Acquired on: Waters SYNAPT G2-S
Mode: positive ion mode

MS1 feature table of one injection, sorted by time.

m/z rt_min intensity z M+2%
167.040 6.36 1.1e3 - -
169.055 6.36 1.1e3 - -
123.068 6.36 1.0e3 - -
118.039 6.36 8.6e2 - -
279.048 6.36 7.5e2 - -
201.083 6.36 6.4e2 - -
332.929 6.36 4.6e2 - -
285.070 6.44 1.4e3 - -
147.022 6.44 1.2e3 - -
119.039 6.44 1.1e3 - -
139.932 6.44 9.6e2 - -
109.965 6.44 8.2e2 - -
118.020 6.44 6.4e2 - -
135.027 6.44 5.6e2 - -
204.006 6.44 5.4e2 - -
265.073 6.44 4.7e2 - -
179.071 6.50 6.8e2 - -
237.090 6.50 5.3e2 - -
177.091 6.58 1.3e3 - -
451.191 6.64 2.6e3 - -
125.986 6.64 1.6e3 - -
141.959 6.64 1.4e3 - -
172.976 6.64 8.2e2 - -
163.076 6.64 7.5e2 - -
109.102 6.64 4.9e2 - -
314.232 6.72 1.9e5 1 -
356.242 6.72 1.2e4 - -
255.158 6.72 5.2e3 - -
204.086 6.72 4.6e3 - -
144.102 6.72 1.3e3 - -
235.169 6.72 1.2e3 - -
138.055 6.72 1.1e3 - -
203.179 6.72 5.6e2 - -
299.200 6.72 5.6e2 - -
191.107 6.72 5.0e2 - -
123.117 6.72 4.8e2 - -
149.023 6.72 4.0e2 - -
338.232 6.77 7.1e3 - -
121.101 6.77 9.2e2 - -
126.972 6.77 8.3e2 - -
235.132 6.77 7.4e2 - -
213.145 6.77 6.5e2 - -
118.065 6.77 5.7e2 - -
131.086 6.77 5.5e2 - -
133.101 6.77 4.4e2 - -
193.122 6.77 3.8e2 - -
358.258 6.83 1.1e5 - -
165.091 6.83 6.5e3 - -
219.174 6.83 2.4e3 - -
357.277 6.83 1.9e3 - -
319.190 6.83 1.8e3 - -
391.135 6.83 1.7e3 - -
237.147 6.83 1.4e3 - -
301.179 6.83 8.6e2 - -
271.203 6.83 6.8e2 - -
435.197 6.83 6.0e2 - -
137.132 6.83 5.9e2 - -
355.173 6.83 5.9e2 - -
119.085 6.83 5.2e2 - -
137.096 6.83 3.8e2 - -
257.226 6.91 1.0e4 - -
328.247 6.91 2.0e3 - -
161.132 6.91 1.2e3 - -
171.149 6.91 9.8e2 - -
147.117 6.91 5.1e2 - -
441.209 6.91 4.6e2 - -
187.149 6.91 4.1e2 - -
395.168 6.91 4.1e2 - -
415.194 6.91 4.1e2 - -
251.127 6.97 1.1e4 - -
414.298 6.97 5.4e3 - -
432.309 6.97 1.7e3 - -
261.109 6.97 9.6e2 1 -
133.063 6.97 7.2e2 - -
142.966 6.97 5.3e2 - -
255.210 7.04 4.8e3 - -
340.247 7.04 3.2e3 - -
437.212 7.04 1.7e3 - -
251.162 7.04 9.6e2 - -
203.179 7.04 7.7e2 - -
145.101 7.04 3.9e2 - -
342.263 7.24 2.5e3 1 -
333.062 7.29 6.1e2 - -
110.009 7.37 5.0e2 - -
416.315 7.43 8.4e3 - -
245.079 7.51 3.0e3 - -
237.147 7.51 5.5e2 - -
125.083 7.51 5.2e2 - -
239.161 7.90 1.7e3 - -
143.959 7.90 7.3e2 - -
139.988 8.03 2.3e3 - -
253.141 8.03 1.0e3 - -
100.510 8.06 9.0e2 - -
117.960 8.06 4.8e2 - -
199.180 8.12 4.0e2 - -
359.239 8.18 6.2e2 - -
118.087 8.21 5.3e2 - -
332.330 8.28 2.7e3 - -
100.957 8.28 1.1e3 - -
174.089 8.32 6.2e2 - -
217.104 8.36 6.3e2 - -
115.964 8.52 1.1e3 - -
134.067 8.52 4.4e2 - -
365.134 8.60 5.5e3 1 -
105.034 8.60 4.5e2 - -
141.983 8.65 8.9e2 - -
282.278 8.65 6.2e2 - -
313.234 8.67 5.8e2 - -
351.098 8.75 2.7e3 1 -
335.124 8.75 1.6e3 - -
301.139 8.79 5.5e3 - -
317.114 8.79 1.7e3 - -
124.965 8.87 5.0e2 - -
313.213 9.04 5.5e2 - -
283.225 9.04 5.1e2 - -
282.277 9.10 8.4e2 - -
331.223 9.10 7.0e2 - -
341.264 9.20 7.0e2 - -
297.240 9.25 2.3e3 1 -
341.267 9.36 8.3e2 - -
385.292 9.36 4.3e2 - -
311.255 9.53 3.7e3 1 -
355.282 9.53 1.4e3 - -
327.229 9.53 8.5e2 - -
282.278 9.65 1.2e3 1 -
270.278 9.65 1.1e3 - -
313.079 9.65 3.9e2 - -
136.050 9.76 5.1e2 - -
551.630 9.84 1.5e3 - -
317.117 9.84 4.1e2 - -
140.082 9.90 2.9e3 - -
217.104 9.90 7.0e2 - -
369.297 9.92 2.1e3 - -
550.629 9.92 5.4e2 - -
125.083 10.05 4.1e2 - -
122.071 10.07 1.8e3 - -
195.088 10.37 4.1e2 - -
124.087 10.42 1.6e3 1 -
170.096 10.51 1.2e3 - -
429.238 10.59 1.9e3 - -
413.264 10.59 8.9e2 - -
132.056 10.82 6.4e2 - -
338.340 10.84 1.1e3 - -
180.097 10.84 4.8e2 - -
226.152 10.90 8.3e2 - -
108.068 10.90 5.6e2 - -
133.064 10.96 2.4e3 - -
457.269 11.14 1.1e3 - -
158.964 11.29 4.6e2 - -
108.068 11.37 6.2e2 - -
685.202 11.45 8.2e2 1 -
120.056 11.45 6.1e2 - -
193.109 11.45 5.2e2 - -
110.071 11.45 4.9e2 - -
144.983 11.45 3.8e2 - -
684.200 11.54 6.9e2 - -
135.067 11.57 4.9e2 - -
610.181 11.65 2.6e3 1 35
125.082 11.65 5.3e2 - -
359.238 11.71 4.0e2 - -
313.073 11.71 3.9e2 - -
111.056 11.71 3.8e2 - -
113.964 11.77 8.2e2 - -
125.071 11.77 3.8e2 - -
312.083 11.82 1.8e3 - -
136.087 11.82 4.8e2 - -
113.071 11.85 2.0e3 - -
109.076 11.90 8.0e2 - -
121.064 11.90 5.2e2 - -
378.899 11.90 4.2e2 - -
193.108 11.92 5.2e2 - -
163.098 12.00 5.0e2 - -
137.082 12.04 1.5e3 - -
273.166 12.04 5.3e2 - -
123.056 12.12 1.4e3 - -
149.082 12.12 4.7e2 - -
223.205 12.12 4.5e2 - -
251.236 12.12 4.1e2 - -
663.450 12.17 1.1e3 - -
282.278 12.23 5.6e2 1 -
135.079 12.30 4.5e2 - -
193.110 12.30 3.9e2 - -
107.061 12.33 4.7e2 - -
134.071 12.46 9.7e2 - -
225.148 12.52 3.4e3 - -
313.085 12.52 6.5e2 - -
313.077 12.58 7.6e2 - -
174.090 12.69 1.4e3 1 -
156.077 12.69 8.0e2 - -
164.082 12.69 4.8e2 - -
311.080 12.75 9.3e3 - -
313.074 12.77 5.5e2 - -
179.093 12.80 2.3e3 - -
175.095 12.85 5.8e2 - -
152.082 12.85 5.1e2 - -
173.079 12.93 7.5e2 - -
209.190 12.93 6.1e2 - -
217.103 12.93 5.4e2 1 -
124.051 12.99 5.2e2 - -
235.169 12.99 4.7e2 - -
237.221 13.02 6.7e2 - -
313.080 13.02 5.9e2 - -
154.098 13.02 3.8e2 - -
229.141 13.08 4.8e3 - -
161.082 13.08 7.7e2 - -
124.087 13.09 2.2e3 - -
209.153 13.09 6.6e2 - -
136.051 13.09 4.9e2 - -
166.098 13.12 4.7e2 - -
232.897 13.20 4.3e2 - -
394.872 13.26 8.4e2 - -
144.982 13.26 8.2e2 - -
106.951 13.26 7.7e2 - -
128.144 13.26 5.7e2 - -
194.117 13.26 3.9e2 - -
230.141 13.32 1.0e3 - -
122.925 13.32 9.2e2 - -
217.105 13.32 9.0e2 - -
105.954 13.32 6.0e2 - -
146.980 13.32 4.0e2 - -
139.988 13.39 6.6e4 - -
100.957 13.39 3.5e4 - -
125.987 13.39 2.5e4 1 -
141.984 13.39 2.4e4 1 -
124.965 13.39 1.4e4 - -
117.960 13.39 8.7e3 - -
100.510 13.39 6.6e3 - -
110.009 13.39 4.3e3 - -
100.014 13.39 1.8e3 - -
144.992 13.39 1.6e3 - -
103.956 13.39 1.1e3 - -
129.980 13.39 8.1e2 - -
112.006 13.39 6.0e2 - -
108.961 13.45 1.0e3 - -
154.967 13.45 8.0e2 - -
122.964 13.45 5.9e2 - -
127.956 13.45 5.2e2 - -
258.861 13.45 3.8e2 - -
131.930 13.53 1.5e3 - -
143.054 13.66 8.3e2 - -
111.968 13.66 5.6e2 - -
137.988 13.72 9.6e3 1 -
141.959 13.72 9.6e3 - -
113.964 13.72 6.9e3 - -
158.961 13.72 1.8e3 - -
117.935 13.72 1.4e3 - -
112.956 13.72 8.0e2 - -
135.992 13.72 6.2e2 - -
124.977 13.72 5.1e2 - -
126.972 13.77 6.7e3 1 3
142.966 13.77 4.7e3 - -
172.977 13.77 3.8e3 - -
131.951 13.77 2.7e3 - -
159.956 13.77 1.6e3 - -
236.938 13.77 1.4e3 - -
223.907 13.77 1.1e3 - -
262.857 13.77 7.4e2 - -
303.884 13.77 5.1e2 - -
102.014 13.77 4.0e2 - -
159.968 13.77 3.8e2 - -
114.972 13.85 2.3e3 1 27
124.956 13.85 1.3e3 - -
101.940 13.85 1.3e3 - -
139.964 13.85 7.9e2 - -
218.928 13.85 7.8e2 - -
145.930 13.85 7.5e2 - -
186.956 13.85 5.1e2 - -
208.943 13.90 5.0e2 - -
247.891 13.90 4.7e2 - -
140.971 13.90 3.8e2 - -
130.967 13.97 8.4e2 - -
181.933 13.97 6.4e2 - -
127.972 13.97 5.0e2 - -
113.940 13.97 4.9e2 - -
192.948 14.03 5.8e2 - -
196.912 14.03 4.2e2 - -
268.910 14.08 5.3e2 - -
173.980 14.08 4.1e2 - -
122.060 14.13 5.1e2 - -
149.023 14.74 6.4e2 - -
